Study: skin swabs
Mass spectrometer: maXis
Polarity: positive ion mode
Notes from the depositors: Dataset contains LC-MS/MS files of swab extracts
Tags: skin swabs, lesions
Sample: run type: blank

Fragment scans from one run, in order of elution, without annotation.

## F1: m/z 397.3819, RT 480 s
MAJOR (over 30%):
397.383
MODERATE (5 to 30%):
109.104, 199.146, 215.191, 258.235, 275.277, 311.851, 331.312, 354.282, 379.312
MINOR (up to 5%):
89.917, 111.070, 112.039

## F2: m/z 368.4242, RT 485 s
MAJOR (over 30%):
368.425
MODERATE (5 to 30%):
113.120, 228.122, 311.079, 340.251, 366.376
MINOR (up to 5%):
137.174, 321.021, 328.047

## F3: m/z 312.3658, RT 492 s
MAJOR (over 30%):
312.366
MODERATE (5 to 30%):
111.064, 171.117, 218.869, 253.027, 256.118, 293.139

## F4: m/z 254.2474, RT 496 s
MAJOR (over 30%):
101.095, 140.983, 149.126, 179.103, 179.974, 181.903, 183.116, 211.145, 213.238, 219.207

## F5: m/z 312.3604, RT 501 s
MAJOR (over 30%):
252.086, 271.232, 290.890, 293.214, 310.310

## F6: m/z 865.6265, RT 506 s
MAJOR (over 30%):
865.627
MODERATE (5 to 30%):
123.116, 173.156, 228.122, 273.018, 303.234, 346.791, 462.681, 513.203, 541.398, 550.627, 565.381, 654.480, 698.812, 738.496, 809.230, 827.043, 862.495, 863.245
MINOR (up to 5%):
245.091, 257.985, 285.129, 286.123, 295.734, 527.724, 607.555, 679.441, 679.763, 725.203, 809.543, 816.599, 861.657

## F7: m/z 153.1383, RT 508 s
MAJOR (over 30%):
153.138
MODERATE (5 to 30%):
121.040

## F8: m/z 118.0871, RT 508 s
MAJOR (over 30%):
118.089
MODERATE (5 to 30%):
91.053

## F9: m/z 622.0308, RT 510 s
MAJOR (over 30%):
622.027
MODERATE (5 to 30%):
83.085, 107.968, 190.910, 229.913, 237.073, 279.131, 284.811, 321.238, 402.766, 455.268, 457.986, 511.671, 537.346, 540.004, 560.298, 563.522, 595.028, 619.406
MINOR (up to 5%):
300.133, 398.882, 404.880, 455.489, 517.934, 610.901

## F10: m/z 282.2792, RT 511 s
MAJOR (over 30%):
80.942, 107.966, 120.091, 125.131, 138.908, 161.135, 184.888, 211.140, 240.272

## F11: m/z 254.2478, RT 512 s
MAJOR (over 30%):
254.250
MODERATE (5 to 30%):
80.948, 198.133, 212.238, 226.927

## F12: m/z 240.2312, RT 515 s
MAJOR (over 30%):
240.230
MODERATE (5 to 30%):
80.948, 140.047, 163.897, 164.891, 199.230

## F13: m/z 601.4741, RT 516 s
MAJOR (over 30%):
180.002, 194.052, 228.124, 263.091, 332.737, 365.077, 433.900, 516.193, 599.407, 599.650
MODERATE (5 to 30%):
96.937, 284.189, 361.133, 523.343

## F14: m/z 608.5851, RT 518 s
MAJOR (over 30%):
550.625, 551.627
MODERATE (5 to 30%):
293.282, 310.312, 552.624, 592.566, 593.573, 606.681, 606.721
MINOR (up to 5%):
228.105, 234.017, 311.870, 354.434, 355.368, 357.765, 435.094, 437.080, 550.497, 550.545, 550.707, 552.268, 552.655, 553.148, 553.642, 570.389, 574.559, 605.669

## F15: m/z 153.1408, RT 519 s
MAJOR (over 30%):
153.138
MINOR (up to 5%):
140.583

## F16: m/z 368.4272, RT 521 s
MAJOR (over 30%):
368.422
MODERATE (5 to 30%):
111.117, 219.216, 283.049, 309.237, 324.348
MINOR (up to 5%):
211.096, 228.118, 259.935, 309.725, 315.131, 340.157

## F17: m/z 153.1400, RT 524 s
MAJOR (over 30%):
94.066, 153.140

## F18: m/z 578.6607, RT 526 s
MAJOR (over 30%):
576.646, 578.661
MODERATE (5 to 30%):
133.086, 228.120, 234.016, 280.244, 282.918, 289.995, 298.336, 322.014, 324.367, 346.993, 538.069, 576.418
MINOR (up to 5%):
301.839, 477.996, 529.764, 561.401, 575.631

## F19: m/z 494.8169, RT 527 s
MAJOR (over 30%):
157.051, 190.872, 240.005, 274.818, 318.786, 334.107, 358.304, 359.808, 405.422, 414.025, 435.102, 435.276, 456.852, 471.802, 472.811, 489.794, 489.819
MODERATE (5 to 30%):
275.186, 276.280, 279.141, 453.780

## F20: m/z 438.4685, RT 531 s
MAJOR (over 30%):
165.016, 181.985, 200.203, 298.347, 305.009, 325.320, 354.954, 381.702, 421.341, 436.287
MODERATE (5 to 30%):
321.141

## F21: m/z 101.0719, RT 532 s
MAJOR (over 30%):
101.073
MODERATE (5 to 30%):
100.076

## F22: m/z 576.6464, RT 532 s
MAJOR (over 30%):
576.639
MODERATE (5 to 30%):
254.825, 266.782, 319.809, 327.243, 374.895, 462.105, 475.693, 574.428
MINOR (up to 5%):
90.975, 139.182, 309.905, 384.316, 466.462, 573.596

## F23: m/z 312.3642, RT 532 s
MAJOR (over 30%):
312.362
MODERATE (5 to 30%):
270.292, 271.066, 292.959, 310.308

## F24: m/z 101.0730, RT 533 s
MAJOR (over 30%):
101.070
MODERATE (5 to 30%):
82.106

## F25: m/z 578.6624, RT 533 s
MAJOR (over 30%):
576.641, 578.656
MODERATE (5 to 30%):
101.074, 219.904, 255.086, 267.214, 296.338, 352.987, 357.155, 386.945, 495.740, 522.606, 535.481, 538.929, 545.309, 576.744
MINOR (up to 5%):
439.182, 577.075

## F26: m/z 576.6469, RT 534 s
MAJOR (over 30%):
576.642
MODERATE (5 to 30%):
296.337, 298.334, 326.826, 339.306, 408.304, 447.965, 482.166, 494.352, 573.602
MINOR (up to 5%):
123.913, 242.147, 557.953

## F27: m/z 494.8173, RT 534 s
MAJOR (over 30%):
174.874, 217.810, 246.802, 274.797, 274.828, 290.126, 293.013, 318.801, 364.791, 369.799, 376.822, 379.790, 409.796, 453.782, 476.458
MODERATE (5 to 30%):
298.989, 475.392

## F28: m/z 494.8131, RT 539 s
MAJOR (over 30%):
96.096, 98.983, 101.088, 245.088, 270.312, 274.807, 301.010, 318.793, 341.338, 352.273, 409.206, 453.307, 471.812, 472.805, 490.781
MODERATE (5 to 30%):
141.143, 198.805, 316.811, 435.360, 455.070

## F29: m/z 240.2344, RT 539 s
MAJOR (over 30%):
91.979, 240.231
MODERATE (5 to 30%):
128.134, 198.219, 210.087, 238.729

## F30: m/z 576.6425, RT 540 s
MAJOR (over 30%):
576.644
MODERATE (5 to 30%):
100.077, 165.938, 269.152, 298.344, 301.802, 324.363, 366.327, 535.384, 560.442, 573.633
MINOR (up to 5%):
103.041, 304.936, 326.380, 381.665, 383.410, 458.156, 492.281

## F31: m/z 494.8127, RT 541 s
MAJOR (over 30%):
121.107, 125.082, 138.903, 172.854, 233.981, 256.824, 320.949, 342.007, 359.152, 366.017, 367.662, 408.788, 409.793, 413.991, 447.766, 450.971, 451.450
MODERATE (5 to 30%):
155.814, 167.133, 176.020, 185.975, 270.326, 318.834, 375.781, 471.808

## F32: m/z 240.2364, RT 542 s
MAJOR (over 30%):
240.234
MODERATE (5 to 30%):
198.221, 199.223
MINOR (up to 5%):
218.180

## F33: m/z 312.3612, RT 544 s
MAJOR (over 30%):
312.364
MODERATE (5 to 30%):
310.312, 310.344
MINOR (up to 5%):
163.101, 300.797

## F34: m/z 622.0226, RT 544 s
MAJOR (over 30%):
186.963, 229.903, 257.309, 259.117, 286.075, 290.924, 298.310, 349.977, 350.386, 505.418, 550.639, 558.018, 559.518, 563.636, 564.636, 614.391

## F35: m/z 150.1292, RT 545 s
MAJOR (over 30%):
150.128
MODERATE (5 to 30%):
91.055

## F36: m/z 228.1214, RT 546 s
MAJOR (over 30%):
228.124
MODERATE (5 to 30%):
111.082, 226.155

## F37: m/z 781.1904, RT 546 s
MAJOR (over 30%):
143.106, 228.196, 267.123, 306.817, 327.177, 330.843, 341.015, 342.020, 355.079, 373.090, 431.062, 480.301, 551.618, 593.380, 601.566, 651.436, 665.613, 681.493, 696.980, 717.497, 737.495, 751.748, 765.769, 779.505
MODERATE (5 to 30%):
469.827, 627.708, 699.258, 711.466, 770.738, 777.868

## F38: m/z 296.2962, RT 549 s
MAJOR (over 30%):
153.163, 228.124, 254.277, 296.293
MODERATE (5 to 30%):
152.169, 181.056

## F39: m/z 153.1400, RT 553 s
MAJOR (over 30%):
153.140
MODERATE (5 to 30%):
101.506, 111.521

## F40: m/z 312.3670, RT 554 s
MAJOR (over 30%):
80.951, 228.115, 237.230, 255.160, 256.115, 293.188, 310.312
